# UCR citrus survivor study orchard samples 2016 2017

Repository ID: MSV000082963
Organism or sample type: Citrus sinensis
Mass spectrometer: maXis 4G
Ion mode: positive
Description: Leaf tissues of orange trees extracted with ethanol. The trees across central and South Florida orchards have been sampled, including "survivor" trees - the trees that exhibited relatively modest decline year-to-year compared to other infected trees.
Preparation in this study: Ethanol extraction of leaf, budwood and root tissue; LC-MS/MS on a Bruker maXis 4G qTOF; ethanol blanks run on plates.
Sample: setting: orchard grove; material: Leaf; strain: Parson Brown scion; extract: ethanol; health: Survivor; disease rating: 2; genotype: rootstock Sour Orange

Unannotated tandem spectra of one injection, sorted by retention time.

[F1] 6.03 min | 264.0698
strong (>30%): 241.055 253.064 217.023 226.030 235.034 244.027 180.951 236.039 264.070 252.003 250.064 242.054 234.951 165.052 241.098
medium (5-30%): 243.743 84.959 115.053

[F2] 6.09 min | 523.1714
strong (>30%): 265.082
medium (5-30%): 281.076 266.085 299.087

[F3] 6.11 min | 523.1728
strong (>30%): 265.082
medium (5-30%): 281.078 266.086 299.086

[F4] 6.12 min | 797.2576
strong (>30%): 281.077 539.168
medium (5-30%): 299.087 282.080 540.171 536.160 300.091
weak (<5%): 536.664

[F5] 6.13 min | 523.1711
strong (>30%): 265.082
medium (5-30%): 266.087 281.076 296.082 416.118 262.105 259.096 401.117 279.067
weak (<5%): 260.101 299.086 263.196 417.129 283.091 521.163

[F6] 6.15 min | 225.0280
strong (>30%): 141.013 211.019 202.010
medium (5-30%): 212.015 214.017 202.958 219.796 201.965 78.922 79.045 202.228 223.003 155.031 192.983 174.984 148.022 142.013 197.012

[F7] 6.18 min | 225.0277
strong (>30%): 141.012 202.010 214.019 211.014
medium (5-30%): 203.008 219.072 225.028 218.121 223.029 114.963 222.086 222.176 207.984 183.098 201.978 209.979 202.951 97.969

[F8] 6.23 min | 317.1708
strong (>30%): 317.168
medium (5-30%): 149.057 150.061 259.088
weak (<5%): 271.003 174.970 229.085 240.087 278.067 105.031 177.163 240.997 299.053 314.041 170.961 213.071 253.068

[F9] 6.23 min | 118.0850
strong (>30%): 118.084
medium (5-30%): 118.121 117.026 117.983

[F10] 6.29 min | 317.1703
strong (>30%): 317.174 149.059
medium (5-30%): 195.932 273.055 119.088 224.117 257.156 275.178 115.077 168.907 193.015 200.083 216.975 83.084 153.029 257.275 123.116 214.920

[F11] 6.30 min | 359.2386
strong (>30%): 359.241
medium (5-30%): 105.001 338.927
weak (<5%): 320.887 160.035 269.922 300.163 320.918 326.143 98.986 107.083 329.363 109.100 269.131 304.887 249.944 212.915 219.172

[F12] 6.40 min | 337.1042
strong (>30%): 337.102
medium (5-30%): 219.168 288.943 312.926 289.898 189.155 91.051 98.970 243.919 108.041 314.926 308.913 306.907 130.066 225.086 335.165
weak (<5%): 193.077 292.903

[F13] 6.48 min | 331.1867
strong (>30%): 331.191
medium (5-30%): 84.958 149.058 299.902 192.997 236.130 131.097 308.211 294.884 329.135 256.883 290.861 310.052 230.079 237.274 284.906 329.168 101.062

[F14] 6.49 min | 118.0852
strong (>30%): 118.085
medium (5-30%): 118.122 117.050 117.996
weak (<5%): 117.954

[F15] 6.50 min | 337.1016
strong (>30%): 337.102
medium (5-30%): 312.930 85.064 313.039 321.899 272.886 334.927 98.983 331.208 295.957 325.979 296.911 313.881 314.222 171.123 259.907 304.989 326.165

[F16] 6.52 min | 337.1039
strong (>30%): 337.101
medium (5-30%): 294.913 317.890 311.903 288.890 308.909 317.021 330.927 260.918 170.121 219.163 314.166 331.208 193.101 289.054 335.214 115.074 290.917

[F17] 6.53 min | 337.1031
strong (>30%): 337.102
medium (5-30%): 316.892 290.895 314.047 184.048 285.205 314.922 335.205 274.919 109.036 240.929 294.913 314.130 296.920 260.898 335.148 252.916 326.912

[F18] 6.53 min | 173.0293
strong (>30%): 150.014
medium (5-30%): 170.038 124.977 80.992 132.003 161.035 85.030 147.042 84.962 133.966 166.954 171.044 168.027

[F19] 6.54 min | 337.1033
strong (>30%): 337.102
medium (5-30%): 294.926 233.001 149.098 216.928 248.108 304.160 287.925 308.919 299.163 314.933 121.058 290.896 245.910 312.924 159.044 185.061 230.939

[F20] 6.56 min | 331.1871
strong (>30%): 331.184
medium (5-30%): 227.069 299.895 245.084 251.907 132.974 228.079 149.060 117.070 326.864 259.093 260.081 246.055 158.041
weak (<5%): 322.970 175.036 290.902 202.058

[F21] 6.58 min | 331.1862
strong (>30%): 331.188
medium (5-30%): 149.056 199.076 227.061 270.078 245.080 206.053 136.007 299.909
weak (<5%): 246.083 248.893 227.115 175.038 242.934 304.107 141.067 251.943 296.898

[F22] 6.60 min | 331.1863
strong (>30%): 331.185
medium (5-30%): 291.345 110.049 215.888 307.893 233.966 271.922 272.064 265.102 295.225 149.030 128.064 257.153 227.070 111.081 245.082 268.927 203.917

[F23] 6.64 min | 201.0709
strong (>30%): 201.070 176.976 178.051 158.965 192.071 181.987 117.954 182.968 187.060 159.043 178.014 186.083
medium (5-30%): 199.061 173.129 178.955 189.053 194.990 153.952

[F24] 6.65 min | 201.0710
strong (>30%): 178.059 187.060 192.066 176.970
medium (5-30%): 159.081 158.975 169.046 150.025 149.982 140.029 167.017 198.049 148.051 186.064 194.988 181.984 189.786 126.881

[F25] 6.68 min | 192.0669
strong (>30%): 187.060 178.055
medium (5-30%): 190.058 151.040 192.065 182.976 169.048 159.039 135.064 148.905 135.041 176.043 163.022 177.126 137.149

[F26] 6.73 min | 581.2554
strong (>30%): 581.254 579.245
medium (5-30%): 527.646 355.129 453.670 370.879 329.899 374.897 259.102 295.098 407.337 343.089 143.039 212.994 229.078 486.826 560.511 329.882

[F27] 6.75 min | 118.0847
strong (>30%): 118.085
medium (5-30%): 76.924

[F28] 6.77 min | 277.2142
strong (>30%): 277.212 229.994 234.952 93.069
medium (5-30%): 219.063 216.971 149.134 135.115 217.091 221.994 221.106 235.950 267.944 193.942 211.980 198.949 231.879 258.922

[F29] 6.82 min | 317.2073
strong (>30%): 317.207 149.059
medium (5-30%): 290.901 241.945 109.103 288.106 300.224 187.103 180.950 101.058 154.945 241.085 282.063
weak (<5%): 175.111 195.076 297.888 311.970 259.957

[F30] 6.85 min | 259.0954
strong (>30%): 259.093
medium (5-30%): 229.050 189.053 230.051 252.944 205.048 234.949 216.927 172.083 254.960 217.045 177.050 199.072 234.926 218.038 244.074 132.990 253.949

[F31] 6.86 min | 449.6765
strong (>30%): 449.675
medium (5-30%): 84.044 412.165 252.098 130.052 266.103 440.675 442.158 385.161 177.032 304.041 389.802 405.128 278.082 439.307 97.984 366.790 277.134

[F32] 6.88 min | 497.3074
strong (>30%): 497.302
medium (5-30%): 335.262 336.272 229.847 438.117 103.038 447.095 448.313 145.104 384.367 389.853 444.291 107.084 149.138 336.964 361.870 385.215 465.792

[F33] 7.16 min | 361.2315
strong (>30%): 361.233
medium (5-30%): 329.885 359.227 301.070 340.157 228.100 272.882 338.910 308.904 303.061 326.869 179.102 307.891 310.906 337.011 193.946 262.914 331.880

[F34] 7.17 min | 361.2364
strong (>30%): 361.236
medium (5-30%): 350.900 95.087 304.904 309.877 193.949 279.914 330.375 350.966 97.062 271.922 329.890 189.061 328.820 347.881 358.881 230.942 351.887

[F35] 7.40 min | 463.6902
strong (>30%): 463.690
medium (5-30%): 130.046 426.178 460.214 230.089 399.670 370.865 391.868 177.034 335.236 459.213 289.118 359.879 406.050 413.857 454.688
weak (<5%): 212.155 385.410

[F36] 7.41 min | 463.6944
strong (>30%): 463.691
medium (5-30%): 84.043 426.172 76.038 252.101 459.222 130.049 243.113 230.082 282.117 383.154 433.683 447.673 432.180 370.388 223.086 426.672 460.211

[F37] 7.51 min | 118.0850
strong (>30%): 118.085
medium (5-30%): 105.023 108.019 99.043

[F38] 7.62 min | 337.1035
strong (>30%): 337.104
medium (5-30%): 264.976 308.916 179.022 242.901 302.839 304.923 302.007 285.891 95.084 193.005 282.170 335.269 299.000 96.939 165.050 319.135 288.000

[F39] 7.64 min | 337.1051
strong (>30%): 337.104
medium (5-30%): 299.904 290.900 296.077 304.953 295.044 318.903 174.976 215.923 293.065 90.976 250.899 262.994 312.901 295.870 313.205 321.394 137.059

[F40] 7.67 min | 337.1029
strong (>30%): 337.101
medium (5-30%): 255.164 312.738 303.979 312.934 164.057 131.074 319.021 289.931 327.875 159.041 158.044 293.940 166.898 320.990 152.956 282.105 272.883

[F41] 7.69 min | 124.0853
strong (>30%): 124.086
medium (5-30%): 84.959 78.031
weak (<5%): 102.971

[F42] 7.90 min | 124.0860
strong (>30%): 124.083
medium (5-30%): 81.069
weak (<5%): 106.989 84.954 117.955

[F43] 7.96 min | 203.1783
strong (>30%): 203.177 95.084
medium (5-30%): 105.066 133.098 134.099 175.922 200.062 179.058 159.036 175.144 135.121 177.046 119.088 131.081 199.999 145.101 160.116 162.999

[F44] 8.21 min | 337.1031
strong (>30%): 337.102
medium (5-30%): 252.859 293.912 270.063 269.958 129.068 286.916 269.913 182.013 225.079 153.162 278.865 296.331 280.087 207.024 277.886 310.835 151.089

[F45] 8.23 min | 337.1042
strong (>30%): 337.102
medium (5-30%): 290.893 181.064 97.099 267.912 310.986 111.080 291.202 293.898 302.004 307.149 251.087 213.060 266.938 211.061 225.052 281.887 291.894

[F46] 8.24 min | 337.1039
strong (>30%): 308.904 144.071 89.059 291.194 332.732 333.901 279.925 325.104 115.959 292.971 278.860 245.109 277.288 290.013 316.894 219.072 229.086 335.221

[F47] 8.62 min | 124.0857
strong (>30%): 124.085
medium (5-30%): 84.959

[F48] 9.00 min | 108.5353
strong (>30%): 87.003 99.013 98.012 96.010 86.005 97.026
medium (5-30%): 106.030 107.014 77.996 95.010 105.010 99.947

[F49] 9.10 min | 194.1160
strong (>30%): 194.119
medium (5-30%): 135.043 151.956 179.049 169.983 170.978 172.969 171.016 118.919 160.987

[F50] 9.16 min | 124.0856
strong (>30%): 124.086
medium (5-30%): 84.958
weak (<5%): 97.030 102.971 118.041 120.958 83.057

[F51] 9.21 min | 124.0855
strong (>30%): 124.085
medium (5-30%): 102.970 102.959
weak (<5%): 83.060 120.964 84.958 119.012

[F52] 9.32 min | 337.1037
strong (>30%): 337.101
medium (5-30%): 308.899 294.926 183.063 321.663 242.928 272.065 323.990 141.051 311.850 84.959 228.071 302.881 333.882 326.996 270.887 288.888 290.900

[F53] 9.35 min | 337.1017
strong (>30%): 337.098
medium (5-30%): 295.910 331.118 331.673 203.936 251.055 326.909 285.879 299.902 83.017 243.100 154.984 229.081 253.070 271.870 263.109 321.148 333.674

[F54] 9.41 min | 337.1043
strong (>30%): 337.103
medium (5-30%): 296.015 315.882 165.088 293.942 202.164 294.914 278.129 119.088 290.843 160.033 288.923 299.890 307.905 312.898 275.998 320.875 288.897

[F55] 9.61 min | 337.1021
strong (>30%): 337.106
medium (5-30%): 276.887 308.901 264.946 246.994 310.883 232.957 319.395 330.927 240.910 320.865 299.902 312.856 280.902 315.858 321.930 317.243 169.120

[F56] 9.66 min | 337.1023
strong (>30%): 337.102
medium (5-30%): 312.874 188.882 302.101 233.902 299.886 306.098 268.911 183.007 186.982 277.027 230.929 253.868 241.036 195.028 275.059 316.337 140.982

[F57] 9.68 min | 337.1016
strong (>30%): 337.105
medium (5-30%): 306.897 240.864 312.991 253.103 272.883 208.072 291.852 252.912 303.053 308.907 269.027 315.379 335.257

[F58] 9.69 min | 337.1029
strong (>30%): 337.104
medium (5-30%): 308.906 312.868 325.208 320.899 291.013 298.077 152.981 265.136 333.080 234.880 290.890 296.324 197.061 315.169 289.006 335.219 120.078

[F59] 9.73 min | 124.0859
strong (>30%): 124.085
medium (5-30%): 115.967 107.056 90.022
weak (<5%): 84.959 116.970 109.032

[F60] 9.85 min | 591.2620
strong (>30%): 591.260
medium (5-30%): 487.246 474.242 488.242 531.234 532.238
weak (<5%): 533.260 459.244 486.222 429.205 405.867 446.318 458.210 298.863 532.413 400.849 553.039 589.237
